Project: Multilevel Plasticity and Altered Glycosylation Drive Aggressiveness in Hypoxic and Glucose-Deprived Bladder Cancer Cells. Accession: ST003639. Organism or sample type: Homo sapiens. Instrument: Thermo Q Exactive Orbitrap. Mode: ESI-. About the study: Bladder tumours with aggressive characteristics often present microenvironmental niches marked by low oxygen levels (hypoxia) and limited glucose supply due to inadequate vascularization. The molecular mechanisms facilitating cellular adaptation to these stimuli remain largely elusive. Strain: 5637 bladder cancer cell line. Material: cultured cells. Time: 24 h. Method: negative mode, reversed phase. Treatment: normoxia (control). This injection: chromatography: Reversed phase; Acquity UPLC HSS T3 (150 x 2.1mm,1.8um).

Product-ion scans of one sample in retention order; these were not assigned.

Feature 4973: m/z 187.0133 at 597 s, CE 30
65.9723 / 41
95.0295 / 48
113.8758 / 62
144.0071 / 65
161.1958 / 51
165.1263 / 100
187.0129 / 97

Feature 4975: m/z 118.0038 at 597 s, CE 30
66.0085 / 100
100.9247 / 15
101.9232 / 3
118.0036 / 15

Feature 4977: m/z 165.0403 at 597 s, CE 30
66.0085 / 10
85.8667 / 5
121.0286 / 37
149.0089 / 100
150.0100 / 5

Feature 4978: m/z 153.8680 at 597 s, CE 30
85.0034 / 53
87.9991 / 29
102.0302 / 9
127.0251 / 94
153.8677 / 100

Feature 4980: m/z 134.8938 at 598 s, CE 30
99.9247 / 3
134.8939 / 100

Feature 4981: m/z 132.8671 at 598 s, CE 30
68.9945 / 83
112.9848 / 30
115.0025 / 2
115.9199 / 18
132.8671 / 100

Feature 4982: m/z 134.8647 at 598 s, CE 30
99.9249 / 25
134.8649 / 100

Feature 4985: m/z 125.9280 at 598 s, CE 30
62.9409 / 3
88.6013 / 3
125.9280 / 100

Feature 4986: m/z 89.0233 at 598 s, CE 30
53.1975 / 3
53.5464 / 3
57.3426 / 3
62.4664 / 3
73.5266 / 3
74.2535 / 3
89.0234 / 100

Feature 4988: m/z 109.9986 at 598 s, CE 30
50.9884 / 7
51.7808 / 6
52.8001 / 6
70.4658 / 6
73.4142 / 6
73.8230 / 7
81.2409 / 7
88.8783 / 8
109.9988 / 100

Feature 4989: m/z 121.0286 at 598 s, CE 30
59.1075 / 8
61.9871 / 51
92.3879 / 9
93.0334 / 12
102.7813 / 10
121.0287 / 100

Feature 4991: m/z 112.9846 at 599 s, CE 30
68.9945 / 100
112.9846 / 3

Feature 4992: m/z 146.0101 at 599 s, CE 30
61.9871 / 100
146.0105 / 3

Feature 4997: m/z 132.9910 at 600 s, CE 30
61.9868 / 3
68.9945 / 100
71.0126 / 4
106.0395 / 3
112.9848 / 35
115.0027 / 4
115.9198 / 19

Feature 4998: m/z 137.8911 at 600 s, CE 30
96.9590 / 19
108.0208 / 26
137.8910 / 100

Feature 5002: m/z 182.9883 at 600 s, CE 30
68.9946 / 58
112.9847 / 100

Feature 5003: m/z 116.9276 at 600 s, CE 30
66.0086 / 7
73.0284 / 1
90.0086 / 1
99.9248 / 25
100.9248 / 1
116.9276 / 100

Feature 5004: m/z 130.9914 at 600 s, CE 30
61.9871 / 100
68.9971 / 2
87.0443 / 2

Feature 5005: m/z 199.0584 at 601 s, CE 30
57.9747 / 2
61.9871 / 100
87.0231 / 2
162.8385 / 8
164.8358 / 5
165.1406 / 6
189.1079 / 3

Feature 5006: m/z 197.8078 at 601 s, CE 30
53.9919 / 4
61.9870 / 32
103.9763 / 6
160.8417 / 34
162.8386 / 100
165.1178 / 6
165.1436 / 7
197.8075 / 44

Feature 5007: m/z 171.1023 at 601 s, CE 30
134.8643 / 100
136.8623 / 71
160.1429 / 9
165.1293 / 12
165.1903 / 14
171.1024 / 74

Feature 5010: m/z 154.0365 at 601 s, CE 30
66.0084 / 8
71.0668 / 7
85.0031 / 65
87.9992 / 49
103.9943 / 13
125.9906 / 10
127.0250 / 100

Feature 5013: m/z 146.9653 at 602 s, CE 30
61.9871 / 100

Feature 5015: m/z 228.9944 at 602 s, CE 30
68.9944 / 30
83.0236 / 6
112.9848 / 100
165.0802 / 7
165.1012 / 7
165.1322 / 14
182.9883 / 12

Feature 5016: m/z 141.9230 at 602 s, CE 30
99.9248 / 100
100.9249 / 8
109.9327 / 7
141.9235 / 3

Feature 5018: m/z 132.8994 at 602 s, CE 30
68.9945 / 100
112.9848 / 33
115.9197 / 20
132.8995 / 50

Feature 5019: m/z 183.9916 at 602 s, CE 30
59.9180 / 4
65.9963 / 4
68.9946 / 75
69.9980 / 8
90.0086 / 11
112.9846 / 100
113.9882 / 56
165.0871 / 5
165.1256 / 5
165.1384 / 8
165.1809 / 5
174.0841 / 5

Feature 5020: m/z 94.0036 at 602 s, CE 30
53.7146 / 77
54.7036 / 72
55.3706 / 87
56.2783 / 78
59.7917 / 75
65.7073 / 96
73.2394 / 80
88.1632 / 96
91.7688 / 100
94.0034 / 89

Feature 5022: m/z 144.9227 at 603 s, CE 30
80.9946 / 88
83.0129 / 5
83.0490 / 12
99.0806 / 11
101.0599 / 10
115.9199 / 100

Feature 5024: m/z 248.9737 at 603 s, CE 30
55.9379 / 10
99.8818 / 13
125.0115 / 13
165.1257 / 13
165.1379 / 14
165.1818 / 14
168.1481 / 12
248.9736 / 100

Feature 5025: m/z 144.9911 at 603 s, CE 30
66.0079 / 5
80.9946 / 84
83.0489 / 5
91.9963 / 5
99.0805 / 8
101.0600 / 8
115.9199 / 100
116.9199 / 6
118.0152 / 6
129.9279 / 5

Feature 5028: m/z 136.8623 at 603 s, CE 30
65.0131 / 5
66.0084 / 10
93.0192 / 7
93.0337 / 9
99.9247 / 24
109.0508 / 7
123.9777 / 5
136.8624 / 100

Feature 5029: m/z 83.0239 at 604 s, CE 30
63.0947 / 3
66.9579 / 5
77.0043 / 3
83.0240 / 100

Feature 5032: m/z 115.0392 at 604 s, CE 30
56.0654 / 4
58.0105 / 5
68.9945 / 10
71.0126 / 36
71.0490 / 33
97.0988 / 6
97.9303 / 11
99.9248 / 100

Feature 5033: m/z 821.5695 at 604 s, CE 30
61.9871 / 100
93.1085 / 3
97.0529 / 4
165.1326 / 7
281.2482 / 5
622.2352 / 5
673.1801 / 5
727.7731 / 5
787.8632 / 5

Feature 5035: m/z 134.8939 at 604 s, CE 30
99.9247 / 3
134.8939 / 100

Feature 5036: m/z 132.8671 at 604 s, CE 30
68.9946 / 89
106.0398 / 2
112.9848 / 29
115.0025 / 3
115.9199 / 17
132.8671 / 100

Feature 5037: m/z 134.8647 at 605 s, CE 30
99.9248 / 37
134.8651 / 100

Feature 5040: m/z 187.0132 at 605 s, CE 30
53.2321 / 20
53.2364 / 21
63.6711 / 18
82.7208 / 18
119.3708 / 21
125.0965 / 100
153.2654 / 22
165.1381 / 43
182.9863 / 22

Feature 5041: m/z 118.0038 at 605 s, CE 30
66.0086 / 100
80.8991 / 3
90.9806 / 2
100.9248 / 14
109.1214 / 2
118.0041 / 17

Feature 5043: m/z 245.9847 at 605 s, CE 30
61.9873 / 100
72.0221 / 6
94.0423 / 8
165.1418 / 16

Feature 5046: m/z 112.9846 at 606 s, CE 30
68.9946 / 100
112.9846 / 3

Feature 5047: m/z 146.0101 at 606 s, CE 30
61.9871 / 100
146.0100 / 4

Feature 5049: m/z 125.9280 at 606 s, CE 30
54.4185 / 2
63.1678 / 2
88.2039 / 3
124.3284 / 2
125.9280 / 100

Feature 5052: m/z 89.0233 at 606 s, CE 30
52.9298 / 3
55.3823 / 3
70.5644 / 4
71.9905 / 4
76.1588 / 3
77.7701 / 3
89.0233 / 100

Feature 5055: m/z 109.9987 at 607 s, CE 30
52.2156 / 5
52.2181 / 6
53.2183 / 5
57.4487 / 5
59.4347 / 6
60.1291 / 6
61.6153 / 5
65.5621 / 5
66.0084 / 7
69.1774 / 5
75.3615 / 8
75.8938 / 7
109.9986 / 100

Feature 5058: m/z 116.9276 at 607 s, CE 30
66.0086 / 7
73.0282 / 1
90.0086 / 2
99.9248 / 25
100.9249 / 3
116.9276 / 100

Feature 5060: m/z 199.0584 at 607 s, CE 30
61.9871 / 100
121.8653 / 2
162.8389 / 3
165.1340 / 9
165.1872 / 4

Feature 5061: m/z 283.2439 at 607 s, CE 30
77.9746 / 55
82.2055 / 59
85.9922 / 53
89.4443 / 70
92.6295 / 100
96.7212 / 67
107.1532 / 67
145.4040 / 60
167.4644 / 64

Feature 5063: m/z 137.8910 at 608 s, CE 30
96.9592 / 23
108.0207 / 28
137.8910 / 100

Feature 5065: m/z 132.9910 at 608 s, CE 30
68.9945 / 100
90.0087 / 2
112.9848 / 31
115.0027 / 2
115.9199 / 24

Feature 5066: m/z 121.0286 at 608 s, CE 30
61.9871 / 37
63.9827 / 9
93.0336 / 16
121.0286 / 100

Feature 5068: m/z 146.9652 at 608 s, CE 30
61.9871 / 100

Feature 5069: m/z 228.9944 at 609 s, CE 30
61.0650 / 5
68.9946 / 15
108.9071 / 8
110.8681 / 8
112.9849 / 100
137.1323 / 7
143.1230 / 7
165.0804 / 8
165.1338 / 14
182.9882 / 13

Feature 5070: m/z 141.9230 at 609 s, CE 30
99.9248 / 100
100.9250 / 8
109.9332 / 10
141.9233 / 7

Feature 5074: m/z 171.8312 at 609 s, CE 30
134.8649 / 100
136.8623 / 93
147.8687 / 8
162.1746 / 10
165.1261 / 13
165.1385 / 12
171.8316 / 11

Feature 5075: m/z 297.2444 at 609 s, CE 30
68.9945 / 17
97.9885 / 8
112.9845 / 69
165.1330 / 16
244.7322 / 9
251.2390 / 50
297.2435 / 100

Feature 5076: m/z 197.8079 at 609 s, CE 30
61.9870 / 65
68.9945 / 11
112.9846 / 9
160.8415 / 13
162.8393 / 100
165.1352 / 16

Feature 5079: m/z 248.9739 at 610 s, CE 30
94.8554 / 13
165.1330 / 19
165.1875 / 18
167.1476 / 15
202.8984 / 14
248.9728 / 100

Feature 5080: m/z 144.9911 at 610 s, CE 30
80.9946 / 90
83.0492 / 5
99.0807 / 5
101.0598 / 10
115.9199 / 100
116.9197 / 5
118.0028 / 4
118.0148 / 7
144.9914 / 6

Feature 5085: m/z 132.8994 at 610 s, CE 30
68.9946 / 100
71.0125 / 2
97.9296 / 2
112.9847 / 34
115.0028 / 4
115.9200 / 21
132.8995 / 64

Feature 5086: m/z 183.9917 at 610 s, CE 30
65.0626 / 8
68.9945 / 91
69.9979 / 26
73.0582 / 6
90.0087 / 33
104.0143 / 6
112.9848 / 100
113.9882 / 89
116.9270 / 7
136.9348 / 6
165.1390 / 10
165.1884 / 8

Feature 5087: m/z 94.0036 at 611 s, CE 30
50.6504 / 79
62.2781 / 86
68.1366 / 100
